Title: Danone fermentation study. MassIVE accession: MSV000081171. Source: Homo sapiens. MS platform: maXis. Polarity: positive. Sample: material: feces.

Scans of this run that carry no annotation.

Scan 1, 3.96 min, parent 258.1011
<peak_mz>95.0511 105.0339 106.0057 115.0062 116.9726 117.0938 134.0536 145.0699 147.0337 154.0782 156.2006 163.0749 164.0786 175.1472 178.9986 186.0695 196.9863 197.0116 197.0837 206.0886 209.0596 215.0241 216.0264 233.0337 239.1325 240.1312 249.1112 258.1011</peak_mz>
<y>5 19 5 5 4 8 5 6 4 5 4 46 32 4 17 7 6 62 60 14 5 30 7 17 8 28 5 100</y>

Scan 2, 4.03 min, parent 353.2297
<peak_mz>145.0969 151.1052 152.1110 158.0583 163.1356 164.0125 166.0507 204.0508 222.1553 227.0568 239.0985 241.1490 251.0730 277.1748 285.1371 291.2489 296.0576 310.9044 311.0632 313.0647 317.1789 331.0505 334.6514 337.2029 342.1445 351.0315 351.2104 353.2289</peak_mz>
<y>3 2 2 2 2 3 2 3 2 2 2 2 2 2 2 2 2 3 2 2 2 2 3 2 3 2 11 100</y>

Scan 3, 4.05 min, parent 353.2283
<peak_mz>93.0715 101.9327 121.1052 131.0878 160.1168 175.1033 191.1071 191.1509 195.0671 217.0760 222.0871 222.9532 234.1829 235.1324 245.0655 255.1783 279.1677 283.1224 284.0257 284.9139 312.2024 317.1582 329.1256 334.1971 336.2055 351.1792 351.2157 353.2267</peak_mz>
<y>6 4 4 4 4 4 6 6 3 4 4 5 6 5 4 7 4 5 4 4 4 4 3 7 4 5 27 100</y>

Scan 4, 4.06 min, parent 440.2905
<peak_mz>99.0188 126.0890 138.0940 150.0961 150.8906 160.1170 161.0623 183.1004 188.1105 188.7806 199.1200 205.0375 215.0643 233.0786 257.0800 261.1139 267.0059 277.0921 315.2044 316.2090 348.1026 370.0101 379.7136 407.2680 437.3108 438.2240 438.2463 440.2864</peak_mz>
<y>12 9 14 10 9 11 9 11 10 15 10 9 10 12 10 11 10 11 94 12 11 10 10 12 10 11 17 100</y>

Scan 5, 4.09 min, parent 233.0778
<peak_mz>130.9776 131.0883 149.0173 174.0862 175.0205 175.1133 177.9766 197.0161 198.0160 200.0859 207.0541 209.0672 216.1453 218.0668 225.0090 225.9019 231.1538 233.0782</peak_mz>
<y>4 4 4 4 4 4 5 4 5 6 4 10 4 6 4 4 5 100</y>

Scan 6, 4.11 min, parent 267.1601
<peak_mz>106.0375 109.0698 125.0235 136.0415 155.9833 158.9970 173.1353 175.0368 197.0164 205.1290 207.1157 215.0233 241.0474 242.9426 249.1825 250.1991 258.0352 260.1638 261.0247</peak_mz>
<y>80 54 76 59 41 68 68 49 95 68 54 61 56 59 39 59 73 100 44</y>

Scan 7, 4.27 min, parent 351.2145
<peak_mz>93.0705 105.0303 110.9741 125.0700 148.1175 163.0639 164.1421 179.0340 180.0340 180.9774 181.0854 187.0935 193.1586 195.1035 229.0907 258.0936 271.1226 291.1572 299.0992 321.0697 333.2098 333.2906 336.0997 348.2649 349.1793 349.2041 349.3216 351.2134</peak_mz>
<y>4 3 3 3 3 3 6 3 3 2 3 4 3 3 2 5 3 3 4 4 3 3 3 3 7 8 5 100</y>

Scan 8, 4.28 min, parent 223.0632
<peak_mz>105.0347 127.1111 150.9794 168.0413 183.0856 190.9985 193.1021 198.1042 198.9348 198.9561 199.9981 202.1035 207.0271 209.0114 216.0306 223.0622</peak_mz>
<y>12 10 16 12 12 10 19 9 8 10 7 9 28 10 14 100</y>

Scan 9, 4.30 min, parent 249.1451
<peak_mz>107.0486 115.0694 116.9877 172.0698 185.0495 195.9747 223.8536 249.1471</peak_mz>
<y>8 10 10 10 7 10 13 100</y>

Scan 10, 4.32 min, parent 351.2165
<peak_mz>81.0707 103.0364 119.0485 145.0812 149.0614 149.1327 178.0888 204.9551 223.0886 229.0233 244.8274 250.0854 261.1668 264.1298 265.1382 284.1633 305.1136 307.1216 309.1015 317.0445 325.8769 334.2300 334.3080 347.0908 349.1604 349.1960 349.6906 351.2117</peak_mz>
<y>5 4 4 4 3 3 5 3 3 4 3 5 7 4 8 4 4 3 3 3 4 4 3 4 3 21 3 100</y>

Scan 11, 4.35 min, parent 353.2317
<peak_mz>91.0553 123.0435 149.0959 153.0534 163.0203 163.0755 169.0380 181.1267 208.0680 209.0686 228.9279 231.0300 231.1785 233.0664 238.9165 277.0244 283.2263 293.1769 294.1801 307.1690 308.0616 313.1997 313.6715 349.2930 351.1729 351.2124 351.2790 353.2287</peak_mz>
<y>6 5 5 4 6 4 4 5 4 7 4 6 6 4 5 5 6 4 4 4 6 5 7 4 16 100 5 58</y>

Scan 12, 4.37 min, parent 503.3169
<peak_mz>89.0361 95.0802 121.0645 126.0932 135.0799 188.0367 196.9997 203.0007 226.0281 233.0812 234.0800 236.0912 259.0346 260.9820 263.2109 287.0807 296.1750 320.1969 339.2596 377.2837 400.4756 412.9077 429.2489 438.0124 439.9539 454.1193 462.9143 501.2905</peak_mz>
<y>46 44 67 78 44 39 44 69 41 100 44 43 46 65 41 61 65 43 43 61 59 54 48 54 81 57 54 70</y>

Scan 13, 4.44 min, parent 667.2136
<peak_mz>197.1300 259.0821 337.1027 338.1058 338.2020 353.0314 353.1002 354.0511 354.1021</peak_mz>
<y>4 4 40 9 3 4 100 3 28</y>

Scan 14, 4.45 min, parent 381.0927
<peak_mz>116.0842 121.0606 173.0541 187.1346 191.1185 191.1418 224.1309 226.1431 235.0002 263.0221 275.1965 276.2026 281.1814 293.1509 312.1682 327.1987 334.0742 339.1161 343.1154 343.1490 343.1738 345.2152 363.3039 370.1968 379.2072 379.2530 381.0912</peak_mz>
<y>8 7 6 9 16 7 8 7 5 7 10 10 9 7 11 8 9 6 8 6 6 7 5 9 7 7 100</y>

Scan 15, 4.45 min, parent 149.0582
<peak_mz>96.9966 105.0312 107.9487 134.1004 135.1025 149.0591</peak_mz>
<y>4 14 3 3 12 100</y>

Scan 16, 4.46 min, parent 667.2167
<peak_mz>127.0600 142.0478 190.1374 285.0656 337.1040 338.1106 353.0976 354.1014 365.2009 371.1963 381.1132 395.0652 405.0877 445.1520 466.9044 469.0759 556.0065 568.2231</peak_mz>
<y>3 4 3 3 72 17 100 25 3 4 4 3 3 4 5 4 4 3</y>

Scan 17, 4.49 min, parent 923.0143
<peak_mz>175.9855 227.9281 236.9692 245.9362 247.9312 248.9169 250.9117 256.9666 319.9357 321.9302 339.9396 341.9347 431.9461 433.9400 441.9986 451.9523 453.9494 454.9347 545.9537 565.9653 566.9704 657.9763 676.0038 677.9772 678.9742 789.9915 790.9990 923.0143</peak_mz>
<y>3 3 3 8 14 5 5 3 9 9 4 5 3 7 3 4 7 4 7 19 4 5 3 26 7 45 6 100</y>

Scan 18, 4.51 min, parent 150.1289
<peak_mz>105.0328 105.0501 107.0713 121.0297 131.9308 134.0975 135.1029 150.1271</peak_mz>
<y>9 2 2 2 1 1 11 100</y>

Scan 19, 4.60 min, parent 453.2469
<peak_mz>111.0402 123.0503 125.0962 133.1040 139.0242 161.0054 185.1530 191.1729 217.0743 227.1300 233.0839 240.1677 243.1039 267.1594 268.1337 271.0975 283.2540 316.1791 324.1502 335.1671 342.1354 353.1087 361.2876 363.2102 415.2871 451.1297 451.2377 453.2452</peak_mz>
<y>5 7 6 5 5 7 5 5 5 23 6 5 6 6 5 5 7 5 6 6 5 7 5 5 6 5 8 100</y>

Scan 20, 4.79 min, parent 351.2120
<peak_mz>108.0905 111.0830 126.1294 129.0944 135.1183 153.0947 165.0954 166.0751 175.1369 206.1351 221.0623 235.1185 237.1477 263.0217 263.0862 276.0279 278.0788 278.2174 287.0859 291.1252 296.9063 310.0773 316.1023 335.1652 335.2229 348.9876 349.2904 351.2162</peak_mz>
<y>6 4 4 7 4 5 4 4 5 4 6 4 7 5 7 5 6 4 4 5 5 7 4 4 6 4 6 100</y>

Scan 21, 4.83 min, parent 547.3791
<peak_mz>147.0852 173.9912 220.9999 226.1909 231.1089 233.0820 234.0791 235.0816 272.7994 279.1546 285.1673 294.9838 307.1774 337.0453 337.1093 338.1040 341.9125 392.0509 402.1964 403.9443 452.2666 476.5270 500.3281 526.9941 527.4848 545.2631 545.3434 547.3843</peak_mz>
<y>8 7 6 11 7 11 8 9 9 14 7 7 10 7 56 14 7 9 10 8 9 10 15 9 19 10 28 100</y>

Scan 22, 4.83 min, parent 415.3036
<peak_mz>105.0346 123.0616 154.8853 163.0760 189.1293 191.8569 209.1305 210.9045 215.0186 222.1050 226.9919 229.0492 241.1950 255.1454 269.1054 275.8425 317.1539 333.0984 344.0562 350.2040 354.2036 354.3173 356.0885 357.2082 398.2623 413.2390 413.2813 415.3019</peak_mz>
<y>8 7 5 6 6 5 8 4 4 6 6 8 6 5 4 5 5 10 6 7 6 6 5 9 7 6 7 100</y>

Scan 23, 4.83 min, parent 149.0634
<peak_mz>77.0411 95.0509 105.0403 107.9328 134.0837 135.1053 139.9798 140.8638</peak_mz>
<y>19 19 100 18 16 79 16 25</y>

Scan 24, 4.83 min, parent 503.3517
<peak_mz>150.9989 153.0520 164.9291 188.1054 189.1276 214.1337 244.0321 249.1615 251.1321 259.1703 267.1683 291.1704 293.0946 293.2060 319.2404 357.1510 362.1967 394.0922 435.2966 439.3360 461.0660 467.0979 473.1504 485.2951 487.3537 501.2560 501.3138 503.3514</peak_mz>
<y>8 7 10 10 7 9 8 10 7 11 10 10 10 8 7 7 7 9 9 9 8 8 7 8 7 10 11 100</y>

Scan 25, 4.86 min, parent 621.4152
<peak_mz>163.0159 170.0943 192.1027 245.9356 252.1210 277.1842 290.9424 307.0937 308.1942 311.2509 331.9668 333.1369 333.2046 337.1057 338.1199 338.9189 379.0911 393.0354 402.2282 410.2479 557.0394 582.7010 600.2548 601.3583 616.6893 618.3608 619.3867 621.4222</peak_mz>
<y>2 3 3 3 3 3 3 7 2 2 3 2 2 16 4 3 3 3 2 2 2 3 2 2 2 5 8 100</y>

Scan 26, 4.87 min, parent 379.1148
<peak_mz>87.0408 90.9763 101.0457 121.1005 123.0421 145.0897 161.1626 163.1091 169.1236 197.0421 211.0937 213.0017 222.9034 243.9777 330.0054 331.0429 339.1625 342.2751 343.1834 345.2421 350.9367 363.2389 369.1970 371.6677 376.4328 377.1990 377.2399 379.1118</peak_mz>
<y>5 4 5 4 7 6 4 5 11 4 8 7 4 6 5 8 6 4 4 5 4 8 8 8 5 11 13 100</y>

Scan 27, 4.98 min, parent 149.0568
<peak_mz>80.9468 87.0806 105.0346 135.1041 138.0260 149.0588</peak_mz>
<y>3 2 17 13 5 100</y>

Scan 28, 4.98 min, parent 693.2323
<peak_mz>133.0826 185.1275 221.0789 254.8886 285.2264 303.1335 337.1040 337.2242 353.0791 359.0860 365.1349 379.1187 381.1168 381.1482 382.2575 406.1883 450.9825 457.1478 459.3555 462.0949 511.1671 548.2220 565.2666 570.5044 615.0355 655.5833 691.2983 691.4001</peak_mz>
<y>8 8 9 8 8 9 100 8 8 11 11 13 11 10 8 12 8 9 10 8 10 9 8 10 8 10 11 11</y>

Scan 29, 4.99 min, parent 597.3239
<peak_mz>97.1001 111.1047 153.0926 168.0862 184.1023 187.1086 203.0456 207.1042 211.0955 227.1202 242.1014 253.0287 273.1862 285.1137 316.1579 337.1043 409.2178 410.2203 434.9505 473.0258 479.2446 545.5247 577.0859 594.3297 595.0458 595.3461 595.7725 597.3284</peak_mz>
<y>5 4 4 4 6 6 5 5 8 5 4 6 5 4 5 11 12 7 5 4 4 4 5 7 5 25 4 100</y>

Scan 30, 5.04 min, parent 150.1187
<peak_mz>77.0404 105.0310 106.0379 120.0775 121.0407 122.0152 122.0957 134.0917 135.1039 136.1089</peak_mz>
<y>17 23 15 8 9 6 8 6 100 7</y>

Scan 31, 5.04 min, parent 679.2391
<peak_mz>165.0819 204.0408 245.0631 261.0406 267.1158 273.0933 303.1250 331.0439 337.1051 338.1154 338.2492 339.0823 339.2351 360.2110 363.1641 365.0548 365.1333 366.1436 367.1373 376.1379 427.1648 437.1886 438.1980 457.2421 521.2659 659.4168 677.3998 677.4415</peak_mz>
<y>7 9 7 9 7 8 8 8 100 29 8 11 7 7 7 8 100 11 8 7 12 11 31 8 7 7 8 25</y>

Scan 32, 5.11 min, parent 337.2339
<peak_mz>335.2180 337.2351</peak_mz>
<y>88 100</y>

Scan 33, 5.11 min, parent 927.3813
<peak_mz>81.0702 154.0743 170.0691 212.9136 229.9236 247.9409 453.9492 454.9339 546.9444 547.0616 565.9613 566.9583 642.3544 678.0022 678.9751 679.9597 791.0038 792.0058 796.0723 806.0391 867.3290 868.3571 922.8653 923.0107 924.0104 925.0078 925.4945 927.3810</peak_mz>
<y>4 4 4 6 5 6 5 4 5 4 4 6 4 7 10 4 6 6 4 4 7 5 5 100 51 6 5 20</y>

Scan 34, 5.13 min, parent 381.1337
<peak_mz>99.0423 159.1000 175.1351 175.9631 195.0059 201.1388 211.0679 213.0778 221.1144 223.0234 243.0963 247.0775 249.1473 261.2199 273.1199 275.0780 278.1829 291.0993 291.2026 295.9452 303.2370 335.2047 345.1988 356.9101 359.1423 367.1038 379.2502 381.1292</peak_mz>
<y>4 4 4 3 11 6 5 3 4 3 5 3 3 4 4 6 4 3 6 3 4 4 3 4 3 6 8 100</y>

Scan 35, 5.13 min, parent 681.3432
<peak_mz>191.1714 214.1589 220.2607 263.2012 300.1537 319.0186 337.1055 337.2362 338.2368 339.1116 341.1950 345.0781 349.0360 350.9131 351.1754 351.2061 365.0993 365.1357 366.1348 369.0472 391.2772 504.3264 517.2849 601.5783 678.3491 679.4117 679.4588 681.3432</peak_mz>
<y>4 4 5 4 4 4 50 7 4 6 4 5 5 4 5 4 4 100 20 4 4 4 4 5 5 9 46 12</y>

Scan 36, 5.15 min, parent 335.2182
<peak_mz>95.0508 137.1302 146.0598 149.0620 151.0744 178.9565 192.1797 217.1019 233.1516 237.2180 246.8826 250.1135 265.0449 267.0368 270.0767 284.9454 290.2589 296.2248 301.0946 306.1337 315.1546 315.2774 316.1335 331.1902 333.1641 333.2112 333.3397 335.2215</peak_mz>
<y>4 4 3 9 4 5 3 3 5 3 4 5 3 3 5 3 4 4 4 3 3 5 3 4 4 11 4 100</y>

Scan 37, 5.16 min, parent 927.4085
<peak_mz>80.9498 81.0380 130.9529 164.1073 238.9523 247.9336 299.9252 305.0996 454.9381 563.4148 565.9595 566.9608 575.9615 597.3602 609.3509 627.2770 677.9710 678.9822 679.9766 687.2972 789.9827 790.9875 791.7449 792.0046 867.3411 923.0180 924.0153 925.0150</peak_mz>
<y>4 5 4 4 4 4 5 4 4 4 4 5 4 4 5 5 6 7 6 4 5 18 6 4 7 100 41 12</y>

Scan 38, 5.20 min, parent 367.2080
<peak_mz>139.1067 157.1140 193.1249 211.1398 238.2077 243.1033 290.0292 315.0132 342.9251 365.1353 367.2087</peak_mz>
<y>4 3 4 4 3 4 4 4 5 100 45</y>

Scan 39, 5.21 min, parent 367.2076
<peak_mz>365.1356 365.1903 365.2253 367.2102</peak_mz>
<y>100 5 9 27</y>

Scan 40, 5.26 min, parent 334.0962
<peak_mz>105.0331 149.0593 150.0629 197.0114 215.0225 334.0973</peak_mz>
<y>13 100 14 4 5 21</y>

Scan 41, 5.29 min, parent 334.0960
<peak_mz>105.0331 149.0594 150.0626 197.0128 215.0217 334.0964</peak_mz>
<y>13 100 17 3 4 33</y>

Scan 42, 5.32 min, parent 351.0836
<peak_mz>95.0484 121.0662 133.1017 133.9293 149.0581 149.1040 150.0099 150.0633 195.1013 223.0858 245.9998 274.8175 306.1903 320.1731 332.2223 338.0618</peak_mz>
<y>5 5 5 10 100 7 4 18 5 5 4 4 5 9 6 7</y>

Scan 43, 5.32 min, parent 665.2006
<peak_mz>149.0585 334.0984 337.1052 338.1067 339.1099 349.2018 351.0891 353.0767 354.0874 373.2215 391.2399</peak_mz>
<y>3 3 100 16 5 4 4 16 5 6 4</y>

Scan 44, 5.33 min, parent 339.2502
<peak_mz>337.1041 339.2499</peak_mz>
<y>100 14</y>

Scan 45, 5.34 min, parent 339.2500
<peak_mz>337.1038 339.2499</peak_mz>
<y>100 18</y>

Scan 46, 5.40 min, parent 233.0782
<peak_mz>77.0347 183.1715 197.0125 215.1441 223.1058 233.0753</peak_mz>
<y>6 6 5 10 5 100</y>

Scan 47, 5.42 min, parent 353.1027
<peak_mz>135.0822 143.0080 149.0221 149.0660 155.9689 163.1078 183.1043 184.1170 207.1036 230.1402 233.0034 233.0792 234.0841 239.1744 243.2110 247.1659 271.0763 287.0672 315.1587 321.0929 321.1562 335.2935 337.2097 345.1752 351.1787 351.2148 351.2520 353.1024</peak_mz>
<y>6 6 4 5 10 4 7 3 3 5 4 81 12 4 4 5 7 5 4 5 4 3 5 4 4 8 14 100</y>

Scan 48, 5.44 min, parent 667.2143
<peak_mz>233.0757 337.1040 337.2342 338.1089 339.2534 353.0957 373.2322</peak_mz>
<y>4 100 14 21 7 12 6</y>

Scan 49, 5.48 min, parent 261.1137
<peak_mz>99.0704 147.0629 148.9929 164.9333 176.9342 203.1821 213.9729 237.1270</peak_mz>
<y>34 54 46 100 41 33 38 34</y>

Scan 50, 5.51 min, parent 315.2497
<peak_mz>79.0526 81.0718 83.0854 99.0808 105.0326 109.1004 119.0863 121.0962 123.1172 139.1129 141.0908 141.1259 149.0591 150.0609 175.0952 233.2320 261.2219 279.2315 280.2368 297.2443 313.2126 313.2397</peak_mz>
<y>4 3 5 3 11 3 4 3 4 7 3 9 100 9 4 4 5 26 4 3 4 7</y>

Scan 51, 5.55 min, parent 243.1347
<peak_mz>85.0983 99.1183 105.0326 126.1041 140.0143 142.1632 143.0880 155.0085 187.0530 193.0749 203.0706 221.0077 232.1128 233.0646 243.1365</peak_mz>
<y>9 20 12 10 23 9 16 14 11 14 14 14 15 15 100</y>
